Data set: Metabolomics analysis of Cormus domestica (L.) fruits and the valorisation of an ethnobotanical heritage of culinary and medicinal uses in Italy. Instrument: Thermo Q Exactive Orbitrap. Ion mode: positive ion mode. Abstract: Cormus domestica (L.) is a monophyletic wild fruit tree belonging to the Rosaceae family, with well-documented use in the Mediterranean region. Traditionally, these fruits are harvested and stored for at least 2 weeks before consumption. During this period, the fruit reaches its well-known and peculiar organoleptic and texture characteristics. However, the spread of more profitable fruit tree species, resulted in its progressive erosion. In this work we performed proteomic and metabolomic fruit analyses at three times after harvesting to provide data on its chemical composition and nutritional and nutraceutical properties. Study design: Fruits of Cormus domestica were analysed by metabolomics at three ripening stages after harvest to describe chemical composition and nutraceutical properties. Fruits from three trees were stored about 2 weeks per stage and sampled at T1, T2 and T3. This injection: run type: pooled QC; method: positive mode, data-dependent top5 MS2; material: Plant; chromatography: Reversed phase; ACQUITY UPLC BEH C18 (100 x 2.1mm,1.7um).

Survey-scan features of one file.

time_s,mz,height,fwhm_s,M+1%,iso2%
780,141.138,8.7e5,116,-,-
780,197.114,6.5e5,124,-,-
781,151.045,4.6e6,95,16,-
781,184.973,4.0e6,114,-,-
781,137.066,3.0e6,89,-,-
781,173.078,2.6e6,130,-,-
781,246.898,1.6e6,118,-,-
781,151.081,1.3e6,70,-,-
781,249.045,1.1e6,123,-,-
781,174.061,8.3e5,89,-,-
781,486.867,7.9e5,11,-,-
781,279.093,6.6e5,135,-,-
781,203.043,5.6e5,7,-,-
781,105.040,4.7e6,89,-,-
781,119.055,2.7e6,70,-,-
781,350.892,1.5e6,54,-,-
781,442.846,6.9e5,23,-,-
781,203.061,5.9e5,19,-,-
782,246.944,4.2e6,10,-,-
782,162.991,2.7e6,5,-,-
782,116.981,2.1e6,8,-,-
782,282.905,2.0e6,11,-,-
782,278.970,1.8e6,8,-,-
782,149.006,1.8e6,16,-,-
782,374.859,1.3e6,12,-,-
782,116.993,7.3e5,11,-,-
782,139.073,7.2e5,55,-,-
782,230.966,6.9e5,11,-,-
782,436.829,6.3e5,5,-,-
782,164.929,5.8e5,22,-,-
782,314.931,5.7e5,15,-,-
783,167.058,2.7e6,88,-,-
783,153.043,1.2e6,73,-,-
783,117.982,1.2e6,22,-,-
783,297.049,1.1e6,16,-,-
783,144.032,1.0e6,66,-,-
783,310.867,1.0e6,11,-,-
783,110.009,9.4e5,27,-,-
783,195.017,8.9e5,16,-,-
783,192.086,5.6e5,13,-,-
784,130.987,5.8e6,3,-,-
784,131.961,4.8e6,26,-,-
784,214.917,2.0e6,9,-,-
784,143.997,1.9e6,12,-,-
784,203.058,1.6e6,10,-,-
784,316.884,1.5e6,90,-,-
784,88.952,1.1e6,16,-,-
784,140.961,8.3e5,21,-,-
784,258.891,7.2e5,7,-,-
784,152.008,6.4e5,6,-,-
784,281.907,6.3e5,10,-,-
784,70.980,6.4e6,17,-,-
784,102.970,5.5e6,17,-,-
784,116.107,3.3e6,23,-,-
784,306.871,2.8e6,10,-,-
784,131.975,2.7e6,17,-,-
784,132.983,2.2e6,18,-,-
784,191.022,1.6e6,17,-,-
784,163.027,1.6e6,14,-,-
784,308.868,1.4e6,11,-,-
784,102.091,1.3e6,30,-,-
784,895.714,1.2e6,11,51,-
784,170.978,1.2e6,16,-,-
784,159.990,9.1e5,17,-,-
784,84.081,8.4e5,15,-,-
784,119.980,7.5e5,28,-,-
784,130.122,7.4e5,97,-,-
784,376.855,7.3e5,12,-,-
784,199.094,7.2e5,126,-,-
784,157.002,6.9e5,15,-,-
784,451.361,6.8e5,14,-,-
785,304.933,5.5e6,10,18,67
785,88.991,5.1e6,17,-,-
785,207.002,2.4e6,12,-,-
785,176.913,2.2e6,16,-,-
785,240.881,2.1e6,9,-,-
785,199.011,2.0e6,16,-,-
785,208.940,1.4e6,25,-,-
785,190.038,1.2e6,14,-,-
785,290.918,1.1e6,7,-,-
785,174.967,1.1e6,7,-,-
785,279.910,1.1e6,9,-,-
785,209.033,9.9e5,15,-,-
785,322.904,8.8e5,10,-,-
785,138.989,8.6e5,15,-,-
785,291.005,7.6e5,10,-,-
785,188.991,7.6e5,12,-,-
785,112.007,7.3e5,14,-,-
785,464.791,7.1e5,5,-,-
785,338.232,7.1e5,82,-,-
785,460.796,7.1e5,6,-,-
785,338.897,6.9e5,17,-,-
785,366.859,6.7e5,5,-,-
785,140.946,6.6e5,4,-,-
785,290.954,6.6e5,10,-,-
785,254.932,6.1e5,13,-,-
785,150.008,5.9e5,26,-,-
785,292.916,5.6e5,13,-,-
786,274.906,6.5e6,10,-,-
786,168.947,2.5e6,12,-,-
786,242.880,1.5e6,8,-,-
786,267.039,1.4e6,15,-,-
786,317.115,1.3e6,12,-,-
786,131.001,1.2e6,13,-,-
786,190.979,1.2e6,12,-,-
786,286.959,1.2e6,12,-,-
786,124.972,9.7e5,14,-,-
786,85.963,8.5e5,14,-,-
786,169.960,8.0e5,11,-,-
786,428.829,7.8e5,8,-,-
786,112.922,7.7e5,12,-,-
786,124.976,7.1e5,14,-,-
786,98.961,6.8e5,17,-,-
786,364.861,6.7e5,9,-,-
786,430.243,6.6e5,17,-,-
787,200.973,6.9e6,11,-,-
787,121.987,4.5e6,16,-,-
787,98.959,4.1e6,11,-,-
787,238.884,3.9e6,9,-,-
787,288.989,3.8e6,12,-,-
787,296.874,3.6e6,8,-,-
787,159.982,3.2e6,12,-,-
787,100.958,3.2e6,12,-,-
787,591.495,3.1e6,4,54,-
787,294.877,2.9e6,9,-,-
787,108.926,2.2e6,11,-,-
787,118.990,1.8e6,17,-,-
787,262.916,1.7e6,12,-,-
787,123.983,1.7e6,17,-,-
787,136.954,1.7e6,14,-,-
787,334.894,1.5e6,9,-,-
787,170.944,1.5e6,12,-,-
787,292.985,1.5e6,12,-,-
787,107.960,1.4e6,12,-,-
787,127.964,1.4e6,14,-,-
787,178.910,1.2e6,14,-,-
787,923.743,1.2e6,9,56,-
787,179.978,1.2e6,16,-,-
787,235.085,1.1e6,16,-,-
787,424.834,1.0e6,7,-,-
787,339.898,1.0e6,8,-,-
787,210.936,1.0e6,11,-,-
787,426.831,1.0e6,7,-,-
787,392.810,9.9e5,7,-,-
787,190.989,9.6e5,12,-,-
787,109.959,9.1e5,13,-,-
787,607.469,8.8e5,3,-,-
787,223.049,8.8e5,14,-,-
787,89.961,8.6e5,14,-,-
787,291.988,7.3e5,8,-,-
787,152.969,7.2e5,10,-,-
787,95.954,6.6e5,12,-,-
787,394.807,6.6e5,4,-,-
787,112.975,6.2e5,11,-,-
787,217.074,5.9e5,15,-,-
787,318.856,5.7e5,7,-,-
787,96.962,5.6e6,13,-,-
787,202.970,3.6e6,12,-,-
787,205.987,3.5e6,14,-,-
787,298.872,2.9e6,10,-,-
787,149.023,2.8e6,18,-,-
787,204.969,2.7e6,12,-,-
787,184.985,2.4e6,14,-,-
787,105.963,2.4e6,13,-,-
787,290.986,2.0e6,12,-,-
787,128.989,2.0e6,11,-,-
787,907.772,1.7e6,17,63,31
787,118.964,1.5e6,15,-,-
787,162.005,1.2e6,17,-,-
787,110.923,1.2e6,13,-,-
787,337.900,1.2e6,10,-,-
787,247.012,1.2e6,17,-,-
787,110.978,1.0e6,11,-,-
787,256.894,1.0e6,9,-,-
787,208.011,9.1e5,14,-,-
787,180.909,8.7e5,13,-,-
787,152.008,8.0e5,4,-,-
787,585.355,7.6e5,11,-,-
787,462.792,7.1e5,8,-,-
787,155.001,6.7e5,21,-,-
787,313.273,6.7e5,5,-,-
787,160.953,6.6e5,20,-,-
787,212.935,6.6e5,16,-,-
787,146.003,6.4e5,10,-,-
787,362.864,6.3e5,7,-,-
787,341.896,6.0e5,6,-,-
787,333.049,5.8e5,14,-,-
787,303.940,5.7e5,8,-,-
788,160.960,5.0e6,13,16,69
788,643.527,4.4e6,5,49,-
788,192.008,3.3e6,13,-,-
788,177.977,2.5e6,11,-,-
788,172.987,1.9e6,12,-,-
788,122.096,1.8e6,77,-,-
788,149.018,1.7e6,8,-,-
788,116.990,1.7e6,14,-,-
788,172.986,1.3e6,16,-,-
788,167.963,1.2e6,13,-,-
788,659.500,1.2e6,5,-,-
788,335.903,1.1e6,8,-,-
